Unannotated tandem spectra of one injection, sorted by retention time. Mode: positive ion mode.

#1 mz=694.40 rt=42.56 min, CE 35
243.31 / 87; 261.20 / 203; 335.25 / 118; 353.31 / 999; 497.31 / 183; 513.49 / 67; 514.79 / 557; 609.25 / 45; 659.27 / 125; 662.35 / 76

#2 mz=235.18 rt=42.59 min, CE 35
86.09 / 999

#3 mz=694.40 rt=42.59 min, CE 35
243.31 / 111; 261.22 / 260; 335.31 / 130; 353.16 / 999; 497.31 / 243; 514.09 / 114; 514.93 / 510; 659.16 / 195; 662.29 / 99; 676.46 / 116

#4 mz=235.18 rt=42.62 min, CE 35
86.10 / 999

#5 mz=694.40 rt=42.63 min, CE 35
243.38 / 86; 261.33 / 161; 335.35 / 166; 353.20 / 999; 497.34 / 311; 513.88 / 129; 514.73 / 470; 609.20 / 151; 659.29 / 159; 662.19 / 100

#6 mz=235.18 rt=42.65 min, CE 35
86.11 / 999

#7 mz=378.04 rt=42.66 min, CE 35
309.99 / 999

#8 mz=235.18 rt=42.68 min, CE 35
86.10 / 999

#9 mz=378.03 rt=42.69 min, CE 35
309.99 / 999

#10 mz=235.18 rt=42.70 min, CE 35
86.08 / 999

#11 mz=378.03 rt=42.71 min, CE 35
309.98 / 999

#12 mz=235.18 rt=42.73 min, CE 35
86.08 / 999

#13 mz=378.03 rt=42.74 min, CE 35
309.98 / 999

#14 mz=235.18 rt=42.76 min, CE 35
86.17 / 999

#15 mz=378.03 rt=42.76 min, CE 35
309.94 / 999

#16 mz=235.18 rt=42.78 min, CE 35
86.09 / 999

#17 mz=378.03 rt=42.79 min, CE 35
309.97 / 999

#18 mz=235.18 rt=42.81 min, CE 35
86.08 / 999

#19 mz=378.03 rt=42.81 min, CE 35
309.99 / 999

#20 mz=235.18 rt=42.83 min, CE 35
86.11 / 999

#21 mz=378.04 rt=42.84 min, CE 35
309.98 / 999

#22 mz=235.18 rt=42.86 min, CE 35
86.11 / 999

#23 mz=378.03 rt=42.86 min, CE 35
309.98 / 999

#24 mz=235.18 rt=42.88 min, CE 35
86.11 / 999

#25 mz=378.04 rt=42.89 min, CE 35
309.95 / 999

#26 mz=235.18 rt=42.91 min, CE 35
86.10 / 999

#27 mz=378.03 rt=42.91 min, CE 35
309.97 / 999

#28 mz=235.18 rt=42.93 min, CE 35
86.12 / 999

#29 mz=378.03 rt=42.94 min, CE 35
309.98 / 999

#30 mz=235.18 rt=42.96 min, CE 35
86.10 / 999

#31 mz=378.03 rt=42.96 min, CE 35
309.99 / 999

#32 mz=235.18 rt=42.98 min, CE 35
86.11 / 999

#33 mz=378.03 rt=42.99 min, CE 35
309.98 / 999

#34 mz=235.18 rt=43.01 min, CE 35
86.10 / 999

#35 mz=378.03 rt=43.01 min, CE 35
309.96 / 999

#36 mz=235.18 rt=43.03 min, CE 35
86.09 / 999

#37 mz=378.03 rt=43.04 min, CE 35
309.99 / 999

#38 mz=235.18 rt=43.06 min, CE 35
86.11 / 999

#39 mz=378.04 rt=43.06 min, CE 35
309.97 / 999

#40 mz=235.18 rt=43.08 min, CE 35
86.12 / 999

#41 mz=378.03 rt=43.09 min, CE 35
309.97 / 999

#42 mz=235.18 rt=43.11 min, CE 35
86.10 / 999

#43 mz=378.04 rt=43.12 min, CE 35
309.97 / 999

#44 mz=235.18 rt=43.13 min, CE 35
86.09 / 999

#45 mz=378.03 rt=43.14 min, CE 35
309.99 / 999

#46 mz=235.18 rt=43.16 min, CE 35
86.12 / 999

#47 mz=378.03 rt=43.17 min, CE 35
309.97 / 999

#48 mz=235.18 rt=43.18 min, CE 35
86.17 / 999

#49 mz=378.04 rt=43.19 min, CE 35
309.92 / 999

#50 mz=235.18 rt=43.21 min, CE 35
86.09 / 999

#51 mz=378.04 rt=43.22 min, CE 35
309.96 / 999

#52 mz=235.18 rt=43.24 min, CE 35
86.11 / 999

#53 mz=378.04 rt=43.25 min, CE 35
309.97 / 999

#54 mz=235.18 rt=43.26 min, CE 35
86.10 / 999

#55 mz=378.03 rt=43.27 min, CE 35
309.98 / 999

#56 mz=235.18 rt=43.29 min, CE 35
86.09 / 999

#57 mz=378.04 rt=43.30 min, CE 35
310.00 / 999

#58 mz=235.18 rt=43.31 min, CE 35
86.09 / 999

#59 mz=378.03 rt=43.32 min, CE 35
309.96 / 999

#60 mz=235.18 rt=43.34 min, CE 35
86.10 / 999

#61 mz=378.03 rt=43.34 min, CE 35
309.95 / 999

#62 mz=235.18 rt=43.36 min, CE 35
86.09 / 999

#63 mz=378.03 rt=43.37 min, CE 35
309.99 / 999

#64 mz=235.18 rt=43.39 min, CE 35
86.10 / 999

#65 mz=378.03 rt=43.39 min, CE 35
309.98 / 999

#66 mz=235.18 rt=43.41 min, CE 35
86.11 / 999

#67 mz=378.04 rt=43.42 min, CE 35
309.95 / 999

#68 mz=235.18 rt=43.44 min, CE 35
86.11 / 999

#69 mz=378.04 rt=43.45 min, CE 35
309.95 / 999

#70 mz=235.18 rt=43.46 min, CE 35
86.09 / 999

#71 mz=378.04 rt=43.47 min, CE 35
309.98 / 999

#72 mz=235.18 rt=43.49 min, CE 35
86.11 / 999

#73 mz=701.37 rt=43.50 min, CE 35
347.19 / 18; 365.18 / 50; 421.16 / 30; 539.35 / 999; 540.34 / 92

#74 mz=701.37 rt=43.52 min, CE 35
347.22 / 18; 365.14 / 52; 421.23 / 25; 539.36 / 999; 540.35 / 100

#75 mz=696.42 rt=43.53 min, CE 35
245.39 / 114; 337.34 / 248; 355.20 / 378; 499.22 / 999; 499.90 / 121; 516.68 / 543; 517.30 / 56; 627.12 / 53; 661.28 / 503; 678.63 / 382

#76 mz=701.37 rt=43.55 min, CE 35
347.22 / 15; 365.15 / 54; 421.26 / 20; 539.36 / 999; 540.32 / 94

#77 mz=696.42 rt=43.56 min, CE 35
337.34 / 213; 355.15 / 719; 499.25 / 999; 516.71 / 371; 583.29 / 110; 660.72 / 103; 661.38 / 472; 664.68 / 86; 677.44 / 99; 678.56 / 382

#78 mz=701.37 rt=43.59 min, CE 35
347.24 / 19; 365.13 / 56; 421.21 / 28; 539.35 / 999; 540.37 / 89

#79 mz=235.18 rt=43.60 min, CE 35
86.11 / 999

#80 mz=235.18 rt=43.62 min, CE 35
86.10 / 999

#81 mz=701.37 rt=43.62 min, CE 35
347.23 / 19; 365.14 / 49; 421.28 / 28; 539.36 / 999; 540.36 / 72

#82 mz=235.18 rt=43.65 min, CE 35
86.09 / 999

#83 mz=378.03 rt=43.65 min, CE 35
309.99 / 999

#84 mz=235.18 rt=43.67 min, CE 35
86.11 / 999

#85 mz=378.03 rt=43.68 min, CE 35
309.98 / 999

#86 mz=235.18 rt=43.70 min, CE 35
86.11 / 999

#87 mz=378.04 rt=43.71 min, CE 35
309.97 / 999

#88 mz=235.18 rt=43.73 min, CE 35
86.11 / 999

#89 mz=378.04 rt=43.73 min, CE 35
309.95 / 999

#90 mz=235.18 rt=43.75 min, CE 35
86.10 / 999

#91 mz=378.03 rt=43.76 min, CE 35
309.96 / 999

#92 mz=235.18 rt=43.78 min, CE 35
86.09 / 999

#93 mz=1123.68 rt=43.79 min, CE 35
863.48 / 24; 898.50 / 17; 948.60 / 14; 994.57 / 70; 1037.57 / 41; 1061.66 / 13; 1065.60 / 999; 1066.70 / 38; 1095.60 / 34; 1105.64 / 248

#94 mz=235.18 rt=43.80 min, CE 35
86.10 / 999

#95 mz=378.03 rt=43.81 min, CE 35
309.97 / 999

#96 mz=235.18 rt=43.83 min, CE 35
86.09 / 999

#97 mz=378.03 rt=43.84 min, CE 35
309.97 / 999

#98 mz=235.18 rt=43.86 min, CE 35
86.10 / 999

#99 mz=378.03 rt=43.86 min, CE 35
309.96 / 999

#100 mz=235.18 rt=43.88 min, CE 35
86.12 / 999

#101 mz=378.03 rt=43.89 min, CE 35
309.96 / 999

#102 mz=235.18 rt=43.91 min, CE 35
86.12 / 999

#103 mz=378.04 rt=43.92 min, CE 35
309.97 / 999

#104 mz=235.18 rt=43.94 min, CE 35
86.10 / 999

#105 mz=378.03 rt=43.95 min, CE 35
309.94 / 999

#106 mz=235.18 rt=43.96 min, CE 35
86.11 / 999

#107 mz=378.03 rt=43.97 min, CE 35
309.97 / 999

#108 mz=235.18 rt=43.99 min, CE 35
86.09 / 999

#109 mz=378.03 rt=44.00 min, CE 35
309.97 / 999

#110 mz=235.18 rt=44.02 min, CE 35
86.10 / 999

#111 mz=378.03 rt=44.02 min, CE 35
309.96 / 999

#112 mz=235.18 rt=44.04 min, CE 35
86.11 / 999

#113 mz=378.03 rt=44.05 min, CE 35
309.96 / 999

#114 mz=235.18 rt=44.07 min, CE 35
86.12 / 999

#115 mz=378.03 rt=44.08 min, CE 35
310.00 / 999

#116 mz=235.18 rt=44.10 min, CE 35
86.10 / 999

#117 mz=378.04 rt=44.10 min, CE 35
309.96 / 999

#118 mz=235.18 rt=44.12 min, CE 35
86.10 / 999

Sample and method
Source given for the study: Hevea brasiliensis
Mass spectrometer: LTQ-FT (Thermo Fisher Scientific)
This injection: tissue: leaf; organism: Hevea brasiliensis; isolate: KDRI2022_MSR1_SSP002
Dataset: Hevea brasiliensis leaf metabolite analysis
